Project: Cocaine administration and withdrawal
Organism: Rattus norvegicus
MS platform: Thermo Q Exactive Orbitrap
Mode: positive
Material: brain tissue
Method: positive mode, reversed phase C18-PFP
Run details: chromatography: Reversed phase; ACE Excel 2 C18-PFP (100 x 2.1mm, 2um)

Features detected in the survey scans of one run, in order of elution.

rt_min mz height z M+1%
2.83 207.0 3.7e4 - -
2.84 524.1 9.1e4 - -
2.84 271.2 8.6e4 1 24
2.84 683.0 7.5e4 - -
2.84 950.4 6.3e4 - -
2.84 733.3 5.2e4 - -
2.84 696.8 5.0e4 - -
2.84 194.2 4.7e4 - -
2.84 880.9 4.0e4 - -
2.84 661.2 4.0e4 - -
2.84 868.6 3.6e4 - -
2.84 678.7 3.3e4 - -
2.84 621.7 3.3e4 - -
2.84 568.8 3.3e4 - -
2.84 855.7 3.1e4 - -
2.84 680.2 9.8e4 1 42
2.84 806.1 4.9e4 - -
2.84 276.2 3.9e4 - -
2.85 852.4 1.3e5 - -
2.85 770.1 1.2e5 - -
2.85 399.3 9.2e4 - -
2.85 475.9 6.3e4 - -
2.85 774.9 5.0e4 1 60
2.85 532.5 4.9e4 - -
2.85 957.8 4.1e4 - -
2.85 488.3 4.0e4 - -
2.86 868.0 4.4e4 - -
2.86 447.2 3.5e4 - -
2.86 857.4 3.2e4 - -
2.86 445.1 1.5e5 - -
2.86 717.4 7.8e4 - -
2.86 573.8 7.4e4 - -
2.86 890.9 6.6e4 - -
2.86 718.1 6.2e4 - -
2.86 797.0 5.5e4 - -
2.86 630.5 5.4e4 - -
2.86 622.5 5.4e4 - -
2.86 846.9 4.8e4 - -
2.86 209.2 4.1e4 - -
2.87 508.2 1.3e5 - -
